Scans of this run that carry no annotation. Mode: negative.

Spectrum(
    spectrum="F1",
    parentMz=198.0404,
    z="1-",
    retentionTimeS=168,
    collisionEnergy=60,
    moz=np.array([82.0285,61.9869,81.0206,103.9191]),
    height=np.array([1.000,0.354,0.128,0.054])
)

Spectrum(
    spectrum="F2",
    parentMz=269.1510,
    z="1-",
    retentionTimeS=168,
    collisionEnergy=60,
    moz=np.array([79.9558,147.1048,215.0772,184.1385,83.0117]),
    height=np.array([1.000,0.271,0.267,0.257,0.206])
)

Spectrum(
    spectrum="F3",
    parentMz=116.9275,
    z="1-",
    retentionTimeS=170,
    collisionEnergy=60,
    moz=np.array([99.9244,116.9273,100.9245]),
    height=np.array([1.000,0.169,0.089])
)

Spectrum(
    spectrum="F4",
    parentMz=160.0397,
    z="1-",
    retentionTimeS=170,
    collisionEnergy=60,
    moz=np.array([61.9869,131.0363,160.0391,117.0330,104.0490,113.8928,94.0545,141.9428,84.0258,134.0919,105.0519]),
    height=np.array([1.000,0.386,0.216,0.087,0.062,0.059,0.057,0.055,0.051,0.050,0.049])
)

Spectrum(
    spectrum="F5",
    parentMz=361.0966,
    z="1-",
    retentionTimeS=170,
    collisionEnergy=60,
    moz=np.array([80.9636,61.9868,79.9558,315.2175,199.0302]),
    height=np.array([1.000,0.290,0.268,0.070,0.067])
)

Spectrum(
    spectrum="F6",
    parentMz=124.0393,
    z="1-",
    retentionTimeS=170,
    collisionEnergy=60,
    moz=np.array([87.9239,82.0282,77.1127,79.9565]),
    height=np.array([1.000,0.615,0.557,0.549])
)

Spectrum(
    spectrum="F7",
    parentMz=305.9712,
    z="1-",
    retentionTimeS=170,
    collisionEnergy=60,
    moz=np.array([160.0394,80.9638,159.0315,132.0443,79.9557,162.0551,147.0315,131.0364,217.9873,90.9128]),
    height=np.array([1.000,0.635,0.544,0.481,0.476,0.321,0.151,0.086,0.067,0.060])
)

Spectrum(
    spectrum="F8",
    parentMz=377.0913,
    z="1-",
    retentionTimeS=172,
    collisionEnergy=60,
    moz=np.array([79.9560,80.9637,61.9868,99.9249,67.0935,66.9332,226.7697]),
    height=np.array([1.000,0.974,0.266,0.166,0.158,0.142,0.141])
)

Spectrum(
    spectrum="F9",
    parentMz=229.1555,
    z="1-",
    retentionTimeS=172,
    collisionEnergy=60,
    moz=np.array([79.9560,92.3413,80.9638,80.8585,91.5158,128.4066,160.7621,215.6861,181.2392,127.7811,51.2937]),
    height=np.array([1.000,0.660,0.592,0.542,0.507,0.496,0.496,0.470,0.452,0.440,0.386])
)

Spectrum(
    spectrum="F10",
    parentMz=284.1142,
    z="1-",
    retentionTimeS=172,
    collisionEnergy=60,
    moz=np.array([108.0440,94.0285,106.0283,79.9558,138.0548,80.0491,96.9584,158.1806,81.9348]),
    height=np.array([1.000,0.926,0.391,0.382,0.321,0.309,0.285,0.259,0.216])
)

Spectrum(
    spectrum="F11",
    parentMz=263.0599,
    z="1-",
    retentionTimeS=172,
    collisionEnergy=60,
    moz=np.array([80.9637,79.9557,103.9183,84.9798]),
    height=np.array([1.000,0.511,0.151,0.078])
)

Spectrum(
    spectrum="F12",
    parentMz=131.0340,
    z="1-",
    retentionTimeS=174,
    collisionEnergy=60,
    moz=np.array([87.0435,107.8254,93.8506,87.7411,73.0695,70.8215,68.5114,50.7003,53.2948,50.0577,57.2971]),
    height=np.array([1.000,0.230,0.210,0.209,0.197,0.194,0.182,0.177,0.173,0.158,0.156])
)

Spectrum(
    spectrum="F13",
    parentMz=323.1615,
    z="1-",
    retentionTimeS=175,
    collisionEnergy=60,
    moz=np.array([122.0471,123.0555,79.9558,149.0709,96.9587,80.9637,133.0392,61.9868,75.9580,53.9366,84.9493]),
    height=np.array([1.000,0.848,0.596,0.265,0.242,0.203,0.135,0.113,0.095,0.087,0.086])
)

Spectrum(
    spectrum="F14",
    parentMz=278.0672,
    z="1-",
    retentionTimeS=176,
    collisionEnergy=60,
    moz=np.array([174.0547,160.0391,144.0442,173.0474,132.0440,80.9637,186.0548,131.0364,79.9559,145.0522,59.0123,57.8898,74.9244,134.0237,145.8183,97.0614]),
    height=np.array([1.000,0.880,0.827,0.584,0.563,0.560,0.295,0.262,0.247,0.247,0.204,0.155,0.150,0.135,0.132,0.110])
)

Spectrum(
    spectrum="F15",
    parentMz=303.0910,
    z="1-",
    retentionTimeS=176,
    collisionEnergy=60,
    moz=np.array([80.9636,79.9559,199.8409,59.0124,250.1878]),
    height=np.array([1.000,0.559,0.065,0.063,0.061])
)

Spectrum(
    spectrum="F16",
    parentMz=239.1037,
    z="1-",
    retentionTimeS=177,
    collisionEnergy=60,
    moz=np.array([101.9234,66.0335,61.9868,79.9557,107.8449,75.9323,87.0957]),
    height=np.array([1.000,0.384,0.276,0.084,0.052,0.050,0.048])
)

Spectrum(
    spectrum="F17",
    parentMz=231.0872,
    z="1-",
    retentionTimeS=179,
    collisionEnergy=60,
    moz=np.array([79.9559,94.0648,80.9637,99.9243,85.0281,118.0636,71.9612,53.0790,59.0481]),
    height=np.array([1.000,0.592,0.580,0.521,0.265,0.259,0.238,0.219,0.212])
)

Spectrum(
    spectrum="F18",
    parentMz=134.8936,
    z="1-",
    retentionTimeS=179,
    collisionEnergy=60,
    moz=np.array([92.3420,81.2613,99.7330,92.0239,58.9608]),
    height=np.array([1.000,0.886,0.825,0.814,0.631])
)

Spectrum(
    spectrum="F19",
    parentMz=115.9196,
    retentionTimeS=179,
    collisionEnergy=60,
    moz=np.array([99.9244]),
    height=np.array([1.000])
)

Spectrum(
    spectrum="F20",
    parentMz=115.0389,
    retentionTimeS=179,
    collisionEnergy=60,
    moz=np.array([97.9298,99.9243,101.0430,67.1660]),
    height=np.array([1.000,0.954,0.216,0.191])
)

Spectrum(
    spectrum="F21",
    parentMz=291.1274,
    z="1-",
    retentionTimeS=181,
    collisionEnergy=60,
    moz=np.array([80.9637,79.9559]),
    height=np.array([1.000,0.092])
)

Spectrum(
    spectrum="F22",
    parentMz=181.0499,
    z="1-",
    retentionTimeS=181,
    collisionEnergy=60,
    moz=np.array([61.9869,87.9239,104.9268,123.9451,92.9185,134.0361,108.0439,123.9302,78.9962,71.0124,103.9186,95.0492]),
    height=np.array([1.000,0.537,0.377,0.086,0.082,0.068,0.053,0.047,0.042,0.041,0.041,0.041])
)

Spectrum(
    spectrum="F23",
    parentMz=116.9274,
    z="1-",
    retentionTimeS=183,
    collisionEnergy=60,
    moz=np.array([99.9244,116.9272,100.9245]),
    height=np.array([1.000,0.155,0.091])
)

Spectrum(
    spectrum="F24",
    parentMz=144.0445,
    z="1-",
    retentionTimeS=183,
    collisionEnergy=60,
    moz=np.array([144.0443,116.0492,117.0530,99.9242]),
    height=np.array([1.000,0.668,0.060,0.032])
)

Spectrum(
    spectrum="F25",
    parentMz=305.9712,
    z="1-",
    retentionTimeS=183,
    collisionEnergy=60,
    moz=np.array([160.0393,215.9745,147.0316,132.0442,159.0312,80.9637,119.0488,96.9589,79.9558,162.0549,144.0444,131.0363,161.0430,202.9668]),
    height=np.array([1.000,0.187,0.161,0.109,0.105,0.092,0.086,0.071,0.065,0.062,0.061,0.049,0.044,0.042])
)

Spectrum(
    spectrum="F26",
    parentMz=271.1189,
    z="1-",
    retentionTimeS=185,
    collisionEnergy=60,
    moz=np.array([61.9869,79.9559,163.1901,114.8927,75.0262,80.9639,90.0487]),
    height=np.array([1.000,0.992,0.973,0.909,0.891,0.877,0.786])
)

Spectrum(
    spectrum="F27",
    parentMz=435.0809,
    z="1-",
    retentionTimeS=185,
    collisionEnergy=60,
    moz=np.array([160.0402,162.0553,147.0313,120.0439,159.0313,96.9586,119.0487,80.9636,79.9559,131.0370,323.7697,134.0598,390.1473,225.2203,84.0716,385.1899,198.8995,60.9830,56.9079]),
    height=np.array([1.000,0.474,0.456,0.195,0.177,0.140,0.138,0.135,0.116,0.110,0.109,0.109,0.108,0.107,0.104,0.101,0.095,0.088,0.085])
)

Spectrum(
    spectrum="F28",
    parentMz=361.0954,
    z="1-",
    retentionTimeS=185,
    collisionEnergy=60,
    moz=np.array([79.9560,80.9638,81.0331,96.9586,166.1623,277.8387,335.2889]),
    height=np.array([1.000,0.682,0.429,0.113,0.088,0.083,0.081])
)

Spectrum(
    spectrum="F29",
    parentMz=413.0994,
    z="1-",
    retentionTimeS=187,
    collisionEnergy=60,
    moz=np.array([79.9559,61.9869,80.9636,100.9543,222.9213,345.9410,147.0316,204.0242,96.9588,50.0242,50.9175]),
    height=np.array([1.000,0.458,0.344,0.331,0.310,0.272,0.267,0.258,0.246,0.207,0.206])
)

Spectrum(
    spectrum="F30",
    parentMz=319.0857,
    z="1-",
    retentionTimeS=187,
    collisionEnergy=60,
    moz=np.array([80.9638,79.9558,194.7722,148.9213,242.2327]),
    height=np.array([1.000,0.469,0.166,0.142,0.129])
)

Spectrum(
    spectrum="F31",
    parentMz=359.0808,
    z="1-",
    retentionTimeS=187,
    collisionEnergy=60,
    moz=np.array([80.9638,79.9559,97.9826,249.9366,153.1670,313.3266,242.8359,179.8451,219.9796,186.0539,86.1129]),
    height=np.array([1.000,0.651,0.127,0.126,0.108,0.101,0.096,0.094,0.094,0.094,0.087])
)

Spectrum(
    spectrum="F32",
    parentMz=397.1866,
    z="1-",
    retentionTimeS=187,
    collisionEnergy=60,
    moz=np.array([92.3430,61.9868,276.6894,73.4489,343.7594,181.6004,60.9714]),
    height=np.array([1.000,0.465,0.207,0.198,0.194,0.183,0.169])
)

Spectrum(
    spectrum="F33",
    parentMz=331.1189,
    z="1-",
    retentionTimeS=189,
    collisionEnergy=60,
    moz=np.array([81.0331,79.9559,122.0363,80.9637,268.9583,123.0439,237.8179,312.2402,55.9249]),
    height=np.array([1.000,0.440,0.204,0.200,0.116,0.111,0.088,0.088,0.070])
)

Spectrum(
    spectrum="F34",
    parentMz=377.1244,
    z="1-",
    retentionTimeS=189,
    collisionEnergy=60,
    moz=np.array([80.9636,79.9558,81.0331,61.9870,291.2074,109.9728,60.0871]),
    height=np.array([1.000,0.509,0.469,0.381,0.260,0.230,0.216])
)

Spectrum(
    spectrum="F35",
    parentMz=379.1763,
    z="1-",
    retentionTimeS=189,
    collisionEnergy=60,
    moz=np.array([73.0281,61.9868,80.9636,79.9558,311.0764,247.0312,82.0454,77.9070]),
    height=np.array([1.000,0.539,0.520,0.475,0.302,0.296,0.274,0.254])
)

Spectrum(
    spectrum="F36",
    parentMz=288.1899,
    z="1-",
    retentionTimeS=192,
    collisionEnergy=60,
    moz=np.array([80.9636,79.9560,95.0487,71.0486,69.0331,121.0639,96.8624,253.7556,107.0489,106.9731]),
    height=np.array([1.000,0.263,0.167,0.150,0.149,0.119,0.115,0.114,0.113,0.109])
)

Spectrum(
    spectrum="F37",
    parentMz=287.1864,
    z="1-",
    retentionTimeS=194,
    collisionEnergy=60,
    moz=np.array([80.9636,95.0488,79.9559,123.0799,107.0488,98.0359,124.0517,71.0486,151.1124,257.7876,88.9996]),
    height=np.array([1.000,0.569,0.226,0.217,0.200,0.174,0.168,0.167,0.166,0.162,0.135])
)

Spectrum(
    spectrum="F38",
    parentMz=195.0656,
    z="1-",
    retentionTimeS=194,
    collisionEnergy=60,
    moz=np.array([81.0331,103.9188,61.9869,123.0439,59.0123,82.0363,116.0494]),
    height=np.array([1.000,0.489,0.115,0.072,0.055,0.048,0.046])
)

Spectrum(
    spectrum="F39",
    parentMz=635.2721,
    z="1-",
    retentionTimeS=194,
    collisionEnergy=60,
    moz=np.array([120.0809,122.0601,237.1038,118.0652,520.9781,222.0784,80.9634,554.1035,214.0530,279.7513,64.9631,125.0346,66.8881]),
    height=np.array([1.000,0.537,0.505,0.339,0.326,0.324,0.299,0.286,0.258,0.252,0.242,0.235,0.220])
)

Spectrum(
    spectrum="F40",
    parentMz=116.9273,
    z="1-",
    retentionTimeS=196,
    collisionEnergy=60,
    moz=np.array([99.9244,116.9273,100.9245]),
    height=np.array([1.000,0.157,0.102])
)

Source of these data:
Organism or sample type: Rattus norvegicus
Mass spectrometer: Thermo Q Exactive Orbitrap
Health: healthy control
Material: feces
Treatment: normal saline (control)
Sample: concentration: 0.90%; sample source: normal saline; duration: 2 weeks
Dataset: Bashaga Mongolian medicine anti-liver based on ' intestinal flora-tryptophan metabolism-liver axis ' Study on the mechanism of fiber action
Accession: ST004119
